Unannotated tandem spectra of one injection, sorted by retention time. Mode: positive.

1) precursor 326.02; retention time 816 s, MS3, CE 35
mzs = np.array([116.0244, 144.8144, 147.9705, 162.9940, 181.8481, 182.5321, 194.1512, 200.1698, 224.1339, 236.0929, 253.9869, 279.9765, 289.7995, 298.1057, 308.1512])
intensities = np.array([9, 19, 10, 6, 47, 20, 10, 42, 11, 16, 11, 51, 41, 12, 100])

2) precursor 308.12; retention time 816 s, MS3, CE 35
mzs = np.array([96.9996, 122.8950, 143.1833, 154.1190, 165.0601, 176.3296, 197.0899, 200.1404, 202.0309, 214.1373, 232.2163, 233.9731, 241.8635, 248.1579, 253.8892, 260.1624, 262.1144, 290.1507])
intensities = np.array([15, 14, 22, 15, 24, 11, 16, 18, 12, 17, 30, 13, 20, 13, 11, 100, 44, 43])

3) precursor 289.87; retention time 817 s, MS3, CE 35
mzs = np.array([117.1159, 194.3141, 230.0741, 254.1303])
intensities = np.array([65, 100, 43, 42])

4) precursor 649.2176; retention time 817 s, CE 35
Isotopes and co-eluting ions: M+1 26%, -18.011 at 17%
mzs = np.array([258.7177, 288.9565, 306.1020, 307.2644, 324.9960, 341.9751, 432.4393, 451.0410, 468.2750, 469.3948, 486.2834, 487.4224, 516.5554, 558.8381, 559.5209, 595.3890, 621.6375, 631.3459])
intensities = np.array([9, 12, 10, 9, 100, 13, 10, 9, 7, 13, 32, 17, 6, 7, 9, 9, 16, 89])

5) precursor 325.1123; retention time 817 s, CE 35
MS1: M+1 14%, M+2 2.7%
mzs = np.array([126.8979, 145.8279, 148.1692, 163.8285, 182.1062, 216.0890, 236.2603, 242.0124, 247.8386, 254.0809, 259.8782, 269.3012, 272.0934, 280.2664, 289.2016, 289.9035, 298.0629, 308.1070])
intensities = np.array([5, 4, 4, 9, 12, 4, 6, 5, 5, 5, 14, 4, 34, 24, 21, 99, 14, 100])

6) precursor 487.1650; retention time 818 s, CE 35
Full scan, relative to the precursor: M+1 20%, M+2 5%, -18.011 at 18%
mzs = np.array([164.9380, 182.0961, 243.3023, 271.2197, 272.0759, 288.9982, 290.1104, 292.1842, 307.2684, 308.3229, 324.9062, 326.0651, 428.3824, 444.2417, 451.1490, 452.2573, 469.1375, 470.1070])
intensities = np.array([6, 100, 4, 6, 4, 15, 13, 3, 5, 6, 34, 100, 4, 3, 3, 11, 13, 43])

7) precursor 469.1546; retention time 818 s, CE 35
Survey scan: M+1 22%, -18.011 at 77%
mzs = np.array([162.9353, 210.9185, 243.1189, 247.0760, 270.9296, 289.0462, 306.3018, 307.0945, 308.2245, 325.2133, 337.0568, 403.1852, 420.6808, 429.9453, 433.2215, 451.0551, 452.0357, 460.2975])
intensities = np.array([10, 8, 7, 9, 11, 32, 8, 33, 8, 30, 8, 12, 10, 15, 21, 100, 10, 10])

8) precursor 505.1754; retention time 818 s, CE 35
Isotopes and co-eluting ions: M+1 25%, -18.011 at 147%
mzs = np.array([165.0394, 182.1056, 326.1943, 344.1451, 470.2014, 487.1752, 488.2175])
intensities = np.array([17, 74, 10, 4, 7, 13, 100])

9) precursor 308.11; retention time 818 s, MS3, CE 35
mzs = np.array([143.8277, 155.9255, 165.0379, 183.9617, 192.1054, 199.7913, 201.9448, 214.1306, 218.4353, 232.1416, 242.2383, 260.1871, 262.0581, 272.3817, 278.2291, 289.9307])
intensities = np.array([4, 4, 5, 6, 4, 5, 8, 13, 7, 30, 14, 100, 24, 7, 3, 7])

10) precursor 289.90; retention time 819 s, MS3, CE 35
mzs = np.array([110.9706, 152.1187, 177.8981, 181.1082, 188.1423, 223.8420, 235.9023, 244.0616, 254.1470, 272.1749])
intensities = np.array([35, 12, 34, 26, 19, 13, 56, 84, 100, 54])

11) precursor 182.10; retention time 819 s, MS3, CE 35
mzs = np.array([135.9391, 164.9998])
intensities = np.array([11, 100])

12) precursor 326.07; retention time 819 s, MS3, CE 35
mzs = np.array([135.9997, 147.1629, 163.0829, 164.0020, 165.1350, 194.2059, 236.2081, 280.4403, 289.7343, 298.1700, 308.2050])
intensities = np.array([15, 13, 18, 29, 29, 8, 10, 25, 58, 35, 100])

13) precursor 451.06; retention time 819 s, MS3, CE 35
mzs = np.array([213.0457, 313.3694, 333.2040, 372.2118, 433.2870])
intensities = np.array([24, 14, 21, 63, 100])

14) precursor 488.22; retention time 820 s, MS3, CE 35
mzs = np.array([308.2051, 326.1810, 422.1798, 442.1245, 452.2315, 470.3378])
intensities = np.array([23, 100, 16, 3, 10, 38])

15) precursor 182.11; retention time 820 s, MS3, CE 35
mzs = np.array([135.8921, 165.0213])
intensities = np.array([24, 100])

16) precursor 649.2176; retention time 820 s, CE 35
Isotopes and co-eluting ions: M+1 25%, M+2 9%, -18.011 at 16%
mzs = np.array([194.0491, 253.2624, 270.8710, 288.9587, 307.2325, 324.8807, 451.1054, 468.2092, 469.1989, 486.2713, 487.1859, 525.6415, 585.2457, 591.2237, 613.3333, 630.8243, 631.5013, 632.1860])
intensities = np.array([4, 10, 4, 10, 6, 100, 4, 15, 15, 26, 10, 5, 4, 7, 23, 14, 36, 6])

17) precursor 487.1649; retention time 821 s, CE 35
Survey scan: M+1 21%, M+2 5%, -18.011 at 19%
mzs = np.array([165.0789, 181.9825, 218.0167, 277.2968, 289.0197, 290.0170, 308.1118, 324.9349, 325.9778, 356.1842, 397.3225, 406.8146, 408.3537, 435.1351, 451.2893, 452.1589, 470.4320])
intensities = np.array([15, 94, 4, 5, 12, 13, 17, 67, 100, 4, 6, 7, 6, 3, 4, 12, 31])

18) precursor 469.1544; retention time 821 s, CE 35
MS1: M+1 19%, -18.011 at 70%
mzs = np.array([253.1346, 271.0400, 289.3175, 296.2378, 307.1335, 324.9578, 350.2358, 353.9777, 379.2509, 387.2168, 397.2761, 403.2007, 415.1765, 427.1601, 436.4698, 451.2477, 452.5208, 460.0100])
intensities = np.array([6, 20, 37, 6, 82, 100, 11, 8, 36, 8, 13, 11, 15, 12, 9, 98, 12, 10])

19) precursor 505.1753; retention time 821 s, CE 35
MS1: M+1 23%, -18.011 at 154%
mzs = np.array([164.9991, 182.0763, 326.1226, 344.2226, 470.3544, 487.4621, 488.2688])
intensities = np.array([11, 67, 9, 5, 7, 11, 100])

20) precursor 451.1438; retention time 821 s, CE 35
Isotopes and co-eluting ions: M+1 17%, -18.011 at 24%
mzs = np.array([162.9882, 184.7791, 212.9084, 231.1388, 241.0867, 253.1289, 270.9182, 288.7903, 306.9309, 325.1559, 342.8802, 355.2733, 391.1365, 397.0504, 414.2833, 415.0484, 432.2692, 433.2256])
intensities = np.array([25, 11, 44, 7, 85, 26, 73, 100, 6, 19, 9, 11, 8, 12, 15, 14, 17, 43])

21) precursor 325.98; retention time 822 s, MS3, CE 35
mzs = np.array([136.1459, 147.0566, 164.0874, 182.0742, 194.2995, 205.2752, 223.3091, 280.0301, 289.9717, 308.2046])
intensities = np.array([8, 9, 7, 32, 25, 11, 20, 14, 28, 100])

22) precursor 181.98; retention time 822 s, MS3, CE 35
mzs = np.array([135.9739, 165.0531])
intensities = np.array([21, 100])

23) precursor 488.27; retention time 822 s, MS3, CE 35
mzs = np.array([182.0840, 194.1664, 276.3614, 308.1636, 326.2067, 344.2458, 350.0091, 422.2900, 426.3235, 442.3001, 452.4317, 470.2069])
intensities = np.array([5, 6, 3, 21, 100, 5, 3, 21, 3, 5, 7, 36])

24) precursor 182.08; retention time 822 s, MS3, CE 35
mzs = np.array([136.0646, 165.0578])
intensities = np.array([25, 100])

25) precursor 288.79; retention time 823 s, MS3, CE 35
mzs = np.array([170.9492, 212.7174, 216.8387, 243.1333])
intensities = np.array([100, 30, 38, 20])

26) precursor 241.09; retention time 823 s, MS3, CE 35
mzs = np.array([85.1125, 96.7499, 110.9663, 114.9327, 127.0186, 161.1235, 173.0577, 180.9352, 194.9838, 213.0410, 222.9924])
intensities = np.array([20, 17, 10, 23, 28, 12, 51, 27, 100, 20, 8])

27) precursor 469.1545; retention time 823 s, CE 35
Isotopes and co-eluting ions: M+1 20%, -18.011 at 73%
mzs = np.array([253.1530, 267.1987, 288.8373, 306.9912, 324.1974, 324.9540, 342.9810, 367.2353, 400.0033, 403.0701, 409.3731, 415.3726, 432.7738, 441.3175, 442.3503, 450.2708, 451.1981, 460.1924])
intensities = np.array([15, 8, 42, 67, 10, 68, 9, 11, 15, 9, 10, 7, 10, 9, 6, 22, 100, 6])

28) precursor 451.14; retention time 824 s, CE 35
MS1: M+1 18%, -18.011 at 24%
mzs = np.array([144.9542, 162.9581, 185.0029, 213.0471, 220.8752, 225.1728, 228.9871, 241.0471, 253.1068, 271.0348, 288.8389, 325.2587, 349.3544, 397.0622, 404.3534, 415.3315, 432.5267, 433.2964])
intensities = np.array([12, 22, 5, 36, 8, 6, 4, 100, 21, 56, 73, 8, 4, 4, 5, 5, 16, 32])

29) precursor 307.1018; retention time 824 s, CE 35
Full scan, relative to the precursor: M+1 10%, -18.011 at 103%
mzs = np.array([126.9570, 145.0010, 163.0131, 183.0405, 198.9487, 205.0937, 211.0166, 219.1758, 225.1510, 228.9634, 241.0189, 242.9664, 253.1324, 261.0850, 271.0473, 277.0822, 279.0634, 289.1760])
intensities = np.array([7, 9, 6, 6, 11, 6, 11, 11, 9, 14, 9, 21, 10, 16, 26, 5, 12, 100])

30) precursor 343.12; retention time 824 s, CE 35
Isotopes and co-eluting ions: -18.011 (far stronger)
mzs = np.array([183.1826, 198.8290, 211.9426, 217.0470, 225.1091, 253.1298, 260.1658, 269.1740, 275.0554, 277.0092, 288.8766, 299.2305, 306.2078, 307.1113, 312.1651, 315.2970, 324.1534, 325.2302])
intensities = np.array([9, 14, 9, 9, 13, 31, 15, 10, 11, 15, 26, 11, 17, 34, 12, 18, 100, 87])

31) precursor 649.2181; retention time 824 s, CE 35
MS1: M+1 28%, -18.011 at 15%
mzs = np.array([230.0163, 290.1514, 325.1641, 326.2263, 443.0883, 458.5051, 469.4634, 470.4280, 486.7814, 488.3852, 548.4083, 560.2877, 578.5495, 588.2812, 590.3965, 614.3310, 631.4005, 632.2527])
intensities = np.array([12, 24, 49, 20, 15, 21, 38, 36, 21, 42, 12, 30, 20, 14, 13, 58, 100, 57])

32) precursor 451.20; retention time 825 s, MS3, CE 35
mzs = np.array([131.6232, 194.9532, 212.9487, 256.0800, 271.0880, 289.3957, 347.9658, 365.2260, 402.9850, 409.3715, 418.2963, 433.0452])
intensities = np.array([8, 12, 21, 12, 8, 19, 12, 50, 20, 22, 96, 100])

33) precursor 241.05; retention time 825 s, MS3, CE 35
mzs = np.array([96.9441, 114.9372, 126.9417, 131.0937, 150.9399, 163.0941, 164.9206, 172.9812, 177.0670, 181.0867, 194.9362, 213.0120, 223.0478])
intensities = np.array([26, 9, 20, 21, 5, 9, 4, 17, 8, 24, 100, 94, 4])

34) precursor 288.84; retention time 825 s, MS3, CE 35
mzs = np.array([126.9608, 217.1325, 270.3312, 271.2606])
intensities = np.array([6, 8, 49, 100])

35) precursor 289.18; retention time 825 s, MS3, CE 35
mzs = np.array([127.0106, 211.1914, 214.8844, 229.1977, 233.0717, 247.3768, 253.0002, 258.2764, 271.1722])
intensities = np.array([27, 15, 10, 14, 93, 18, 21, 5, 100])

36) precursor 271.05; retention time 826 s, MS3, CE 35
mzs = np.array([135.0775, 136.9923, 159.1579, 172.4906, 179.2580, 181.1039, 185.0417, 186.9208, 207.2525, 211.0726, 228.9980, 234.8969, 243.3599, 253.4036])
intensities = np.array([13, 30, 17, 13, 20, 100, 20, 15, 22, 45, 20, 96, 67, 20])

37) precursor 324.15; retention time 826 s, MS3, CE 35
mzs = np.array([92.5225, 98.4458, 164.1357, 202.1062, 208.1595, 246.2902, 248.2244, 276.3018, 294.3134, 296.3175, 306.3691])
intensities = np.array([17, 19, 22, 46, 100, 54, 38, 89, 55, 70, 90])

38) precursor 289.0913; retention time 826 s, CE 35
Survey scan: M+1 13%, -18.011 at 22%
mzs = np.array([127.0215, 144.9931, 162.9073, 168.9301, 181.0557, 193.0236, 199.0277, 207.0158, 211.1576, 222.9673, 225.1424, 229.0373, 235.0077, 240.9857, 243.0304, 252.9984, 260.9843, 270.9567])
intensities = np.array([27, 15, 3, 5, 6, 4, 8, 7, 6, 13, 3, 14, 8, 12, 12, 35, 7, 100])

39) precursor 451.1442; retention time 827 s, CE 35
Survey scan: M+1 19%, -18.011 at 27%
mzs = np.array([144.9937, 162.9414, 184.8965, 212.9515, 225.0508, 241.0559, 243.0035, 253.1666, 258.9262, 270.9464, 288.8065, 325.3135, 361.2598, 397.0475, 414.2964, 415.2010, 431.9817, 433.1518])
intensities = np.array([23, 38, 7, 48, 14, 100, 9, 27, 9, 65, 80, 8, 8, 11, 8, 17, 8, 42])

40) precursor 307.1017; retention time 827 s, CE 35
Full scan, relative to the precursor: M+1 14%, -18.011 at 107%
mzs = np.array([126.9695, 162.8683, 189.1310, 199.1610, 205.0931, 206.9962, 228.9955, 230.8972, 235.1473, 247.0774, 259.0445, 261.2858, 263.0180, 265.0989, 271.0460, 279.1643, 288.9991, 289.7910])
intensities = np.array([24, 8, 12, 19, 9, 10, 22, 11, 9, 13, 12, 19, 11, 11, 42, 31, 100, 8])

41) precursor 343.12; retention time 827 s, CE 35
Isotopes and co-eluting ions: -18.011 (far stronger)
mzs = np.array([199.2520, 241.1627, 246.0743, 250.9633, 253.1649, 259.2124, 261.0931, 268.1937, 289.0828, 296.3093, 297.1492, 299.1245, 300.3549, 301.2074, 307.0696, 324.1400, 325.1195, 326.0590])
intensities = np.array([13, 10, 10, 11, 22, 9, 14, 14, 18, 11, 17, 11, 12, 16, 14, 36, 100, 12])

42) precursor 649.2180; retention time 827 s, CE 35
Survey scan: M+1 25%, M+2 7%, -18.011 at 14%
mzs = np.array([229.1372, 271.3398, 288.9754, 290.0330, 325.0326, 325.9789, 361.3908, 451.4322, 470.4820, 488.0082, 535.0185, 549.1509, 565.4033, 590.1998, 613.1194, 614.4259, 631.4172, 632.3370])
intensities = np.array([10, 9, 9, 12, 62, 50, 9, 14, 17, 38, 10, 7, 7, 13, 7, 12, 18, 100])

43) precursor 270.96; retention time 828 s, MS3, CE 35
mzs = np.array([111.0306, 126.1875, 127.0897, 167.0290, 177.0772, 180.9884, 182.9518, 189.1234, 193.0434, 205.1415, 211.0629, 223.0123, 229.2617, 234.7495, 235.3758, 241.2596, 243.1170, 253.1419])
intensities = np.array([6, 8, 12, 5, 12, 7, 5, 10, 17, 20, 9, 17, 6, 5, 6, 21, 49, 100])

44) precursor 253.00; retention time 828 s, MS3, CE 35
mzs = np.array([80.9714, 105.1531, 114.9584, 123.0584, 125.0253, 127.1422, 154.8925, 166.7782, 168.8850, 193.0983, 196.8904, 207.1245, 209.1393, 210.8693, 222.5049, 225.0281, 235.2011])
intensities = np.array([14, 18, 40, 36, 12, 84, 43, 21, 33, 40, 17, 97, 98, 52, 86, 100, 73])

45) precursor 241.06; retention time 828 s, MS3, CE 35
mzs = np.array([84.7340, 96.9749, 98.8698, 111.0773, 116.8626, 127.0773, 136.9490, 139.0087, 167.2884, 194.9597, 213.0330, 222.9493])
intensities = np.array([18, 20, 4, 8, 4, 19, 8, 5, 14, 100, 36, 49])

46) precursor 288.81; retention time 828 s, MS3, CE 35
mzs = np.array([139.2063, 162.9023, 198.9176, 228.2860, 241.3362, 270.2473, 271.1340])
intensities = np.array([18, 24, 100, 14, 28, 46, 26])

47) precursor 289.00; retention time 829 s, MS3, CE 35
mzs = np.array([108.7378, 126.9851, 128.9887, 155.1509, 191.2591, 193.2045, 202.8139, 210.9919, 217.1706, 223.2460, 225.0050, 229.1061, 242.9011, 244.8803, 247.2097, 253.2408, 261.1901, 271.1908])
intensities = np.array([32, 9, 44, 9, 10, 64, 15, 62, 9, 41, 7, 53, 40, 11, 13, 58, 18, 100])

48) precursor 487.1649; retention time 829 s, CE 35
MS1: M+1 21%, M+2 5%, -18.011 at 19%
mzs = np.array([202.2492, 240.9916, 270.9417, 288.3355, 289.0506, 306.9597, 325.0180, 335.2541, 427.4680, 438.3358, 451.0334, 469.1248])
intensities = np.array([4, 4, 6, 6, 27, 10, 100, 4, 8, 3, 18, 7])

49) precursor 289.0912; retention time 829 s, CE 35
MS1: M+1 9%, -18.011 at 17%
mzs = np.array([127.0154, 145.0190, 162.7951, 164.9953, 173.0919, 198.9854, 207.0441, 210.9963, 214.9685, 217.0255, 222.9899, 224.9710, 229.0381, 234.9791, 241.0989, 243.0532, 253.0801, 270.9581])
intensities = np.array([20, 11, 5, 9, 5, 8, 5, 13, 5, 4, 14, 8, 10, 7, 10, 11, 37, 100])

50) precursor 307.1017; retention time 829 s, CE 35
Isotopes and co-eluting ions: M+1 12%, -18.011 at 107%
mzs = np.array([153.0101, 163.0057, 189.1450, 199.0813, 202.9354, 205.1606, 213.1131, 229.0155, 233.1895, 241.0496, 242.9897, 247.0504, 253.0283, 260.9820, 265.1848, 271.1074, 278.9976, 289.0921])
intensities = np.array([5, 7, 8, 12, 11, 6, 11, 27, 5, 12, 11, 6, 20, 22, 9, 43, 14, 100])

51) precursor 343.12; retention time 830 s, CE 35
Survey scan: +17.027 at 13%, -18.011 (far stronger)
mzs = np.array([136.0521, 167.1206, 199.1659, 210.9779, 229.9901, 246.0881, 247.1699, 252.1376, 269.0430, 276.3293, 279.3394, 289.1880, 297.1561, 307.1161, 312.2819, 315.0198, 324.1932, 325.1294])
intensities = np.array([13, 15, 12, 31, 21, 9, 19, 12, 23, 10, 20, 15, 19, 29, 20, 39, 60, 100])

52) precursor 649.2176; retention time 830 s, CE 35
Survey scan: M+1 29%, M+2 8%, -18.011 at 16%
mzs = np.array([208.1621, 290.0066, 324.9491, 325.9986, 420.6698, 470.2941, 472.3680, 488.2542, 551.3264, 559.4294, 560.5928, 577.3922, 614.0989, 618.9399, 622.5248, 631.3369, 632.2764, 633.5824])
intensities = np.array([9, 9, 79, 25, 11, 23, 9, 9, 8, 10, 14, 12, 43, 24, 17, 71, 100, 9])

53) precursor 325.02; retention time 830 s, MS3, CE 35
mzs = np.array([163.0446, 192.6453, 225.3016, 229.0525, 246.7758, 271.1375, 288.9150, 307.3701])
intensities = np.array([23, 26, 19, 18, 26, 16, 100, 12])

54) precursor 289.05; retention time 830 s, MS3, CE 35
mzs = np.array([271.2320])
intensities = np.array([100])

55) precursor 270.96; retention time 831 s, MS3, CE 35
mzs = np.array([99.1372, 126.9860, 144.9695, 161.1143, 173.1298, 183.0496, 185.1856, 193.1697, 197.1680, 207.0863, 209.1461, 223.1428, 225.2005, 235.2904, 239.0497, 241.1868, 243.1741, 253.0389])
intensities = np.array([11, 15, 10, 8, 8, 11, 10, 14, 20, 30, 8, 26, 15, 28, 8, 19, 37, 100])

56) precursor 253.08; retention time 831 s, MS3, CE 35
mzs = np.array([110.9986, 124.9845, 126.9874, 130.8724, 137.3261, 150.9731, 157.0990, 161.0226, 169.0365, 178.9012, 181.1202, 193.1356, 197.1069, 207.0977, 210.8797, 223.1808, 225.1101, 235.0559])
intensities = np.array([18, 17, 33, 19, 7, 10, 9, 13, 9, 30, 11, 28, 17, 23, 35, 100, 41, 92])

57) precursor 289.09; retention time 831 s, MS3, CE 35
mzs = np.array([100.7908, 130.8474, 165.1419, 168.7668, 174.9255, 179.0378, 191.0815, 201.3540, 205.0512, 214.9123, 233.1908, 241.3286, 243.0020, 246.9753, 253.1955, 259.0485, 261.0416, 271.1454])
intensities = np.array([12, 13, 8, 13, 11, 24, 7, 7, 20, 35, 22, 5, 8, 29, 19, 9, 16, 100])

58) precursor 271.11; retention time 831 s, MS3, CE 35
mzs = np.array([96.1417, 126.7954, 129.0099, 172.8239, 198.8293, 227.9353, 243.1644, 253.2912])
intensities = np.array([100, 19, 18, 15, 32, 74, 38, 19])

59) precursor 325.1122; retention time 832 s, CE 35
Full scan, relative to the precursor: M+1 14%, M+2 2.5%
mzs = np.array([126.9200, 144.9428, 162.8210, 217.0205, 241.1124, 252.9485, 258.2157, 259.0015, 270.9693, 288.8266, 307.0165])
intensities = np.array([5, 8, 14, 4, 3, 8, 5, 13, 24, 100, 16])

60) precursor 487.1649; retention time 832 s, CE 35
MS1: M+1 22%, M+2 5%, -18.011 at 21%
mzs = np.array([144.9123, 289.0403, 307.2086, 325.1100, 427.5171, 451.0498, 469.2584])
intensities = np.array([7, 32, 5, 100, 4, 17, 26])

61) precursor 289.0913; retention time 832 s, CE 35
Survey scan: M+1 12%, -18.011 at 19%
mzs = np.array([126.9792, 144.9156, 162.8465, 181.1336, 193.0685, 199.0203, 207.2308, 211.0601, 222.9928, 225.1552, 228.8814, 235.0740, 240.9532, 243.0630, 247.1492, 253.0483, 258.9742, 270.9958])
intensities = np.array([36, 13, 5, 4, 6, 7, 3, 7, 13, 7, 5, 7, 8, 10, 3, 38, 3, 100])

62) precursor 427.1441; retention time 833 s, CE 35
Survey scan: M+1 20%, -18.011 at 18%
mzs = np.array([209.9777, 249.0850, 261.2372, 265.1668, 267.2795, 300.9795, 330.3585, 336.7356, 341.1890, 345.2349, 360.7917, 367.1864, 371.1917, 381.1154, 396.4632, 397.4107, 408.4310, 409.4590])
intensities = np.array([15, 16, 23, 33, 15, 22, 49, 83, 23, 16, 25, 74, 19, 40, 13, 45, 100, 62])

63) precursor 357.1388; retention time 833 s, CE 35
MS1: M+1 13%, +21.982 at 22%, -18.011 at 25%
mzs = np.array([165.9698, 194.9737, 213.0061, 255.0570, 261.2447, 268.1885, 284.2084, 297.0843, 302.8734, 311.0534, 312.1453, 321.1206, 327.2883, 328.1633, 329.2633, 338.2940, 339.2497, 342.2707])
intensities = np.array([9, 18, 19, 26, 10, 14, 10, 31, 9, 29, 15, 26, 14, 26, 24, 54, 100, 11])

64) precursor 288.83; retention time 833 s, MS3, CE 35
mzs = np.array([122.9411, 125.1247, 127.0142, 144.9048, 163.0330, 181.0962, 203.1666, 211.0979, 213.0047, 215.2203, 218.9683, 222.9899, 227.0631, 229.0131, 235.0812, 243.0071, 252.9107, 271.1052])
intensities = np.array([4, 5, 7, 6, 11, 12, 10, 7, 5, 4, 5, 18, 6, 10, 6, 8, 18, 100])

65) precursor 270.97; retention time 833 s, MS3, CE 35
mzs = np.array([96.9835, 98.9529, 109.0079, 127.0690, 143.1302, 173.0774, 175.1160, 181.0219, 189.0604, 193.0969, 211.1206, 213.0677, 217.0077, 222.9960, 235.0795, 241.0745, 242.9562, 253.1550])
intensities = np.array([10, 15, 12, 26, 14, 10, 9, 18, 13, 20, 12, 14, 8, 10, 70, 100, 7, 79])

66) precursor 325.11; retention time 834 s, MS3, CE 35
mzs = np.array([126.6259, 144.7720, 162.2819, 228.6904, 257.4254, 288.9631, 307.1863])
intensities = np.array([11, 43, 22, 7, 9, 100, 6])

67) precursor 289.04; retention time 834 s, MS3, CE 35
mzs = np.array([155.1702, 271.0593])
intensities = np.array([61, 100])

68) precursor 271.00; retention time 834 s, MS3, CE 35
mzs = np.array([126.7254, 156.0861, 163.0444, 172.8971, 176.7674, 180.9644, 186.8534, 192.8923, 197.1530, 211.1932, 215.1718, 223.0177, 225.0482, 229.1954, 234.9522, 241.1813, 243.3230, 253.0792])
intensities = np.array([16, 7, 7, 7, 11, 7, 17, 7, 6, 15, 9, 9, 12, 10, 24, 19, 8, 100])

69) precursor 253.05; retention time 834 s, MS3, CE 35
mzs = np.array([84.8972, 114.9636, 122.9689, 146.9568, 151.0665, 154.8987, 179.1250, 188.8827, 192.9430, 194.7842, 197.3110, 204.9543, 207.2219, 211.0656, 223.0886, 224.2044, 225.2666, 235.1279])
intensities = np.array([16, 6, 17, 18, 9, 11, 9, 13, 15, 9, 6, 20, 10, 32, 60, 12, 35, 100])

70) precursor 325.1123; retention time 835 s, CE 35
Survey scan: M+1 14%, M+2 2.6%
mzs = np.array([126.9598, 144.8814, 162.8488, 216.9507, 240.8403, 247.1210, 252.9854, 258.7867, 270.9551, 288.1689, 288.9033, 307.0168])
intensities = np.array([5, 9, 15, 3, 3, 4, 7, 17, 27, 13, 100, 19])

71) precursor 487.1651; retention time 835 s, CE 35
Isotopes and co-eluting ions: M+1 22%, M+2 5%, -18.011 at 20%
mzs = np.array([252.9163, 271.2427, 288.7645, 306.7049, 307.3373, 324.9173, 387.0509, 451.1639, 468.9550])
intensities = np.array([7, 5, 32, 3, 4, 100, 5, 12, 10])

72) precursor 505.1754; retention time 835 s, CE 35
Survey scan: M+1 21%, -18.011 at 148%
mzs = np.array([213.0142, 216.9242, 263.0886, 301.2216, 343.2158, 359.2679, 379.1077, 395.1454, 415.3095, 419.1861, 440.9958, 451.1210, 468.1993, 469.0031, 472.4353, 477.2440, 486.1953, 487.2881])
intensities = np.array([7, 8, 9, 9, 17, 7, 29, 10, 9, 8, 8, 8, 10, 11, 8, 13, 26, 100])

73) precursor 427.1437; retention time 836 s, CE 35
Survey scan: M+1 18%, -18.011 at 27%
mzs = np.array([215.7889, 246.8086, 264.2286, 265.0765, 276.9238, 282.2882, 300.9049, 304.3090, 326.1958, 337.1001, 345.1127, 352.1686, 366.9556, 382.9682, 384.2116, 385.2732, 397.3376, 408.7129])
intensities = np.array([13, 14, 12, 10, 16, 12, 22, 14, 11, 31, 12, 8, 16, 58, 16, 20, 16, 100])

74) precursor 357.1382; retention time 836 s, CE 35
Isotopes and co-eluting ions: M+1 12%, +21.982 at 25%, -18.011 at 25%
mzs = np.array([195.0438, 213.1605, 255.1674, 261.2057, 272.8346, 289.0200, 296.9995, 300.2699, 303.0341, 311.2873, 313.2705, 315.3932, 321.2593, 324.3086, 328.3372, 329.2764, 338.2204, 339.1318])
intensities = np.array([21, 12, 8, 5, 6, 5, 10, 6, 15, 8, 7, 8, 5, 7, 7, 12, 18, 100])

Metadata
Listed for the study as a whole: food metagenome, blank sample
MS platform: LTQ-FT (Thermo Fisher Scientific)
This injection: organism: food metagenome; food: Honey
Title: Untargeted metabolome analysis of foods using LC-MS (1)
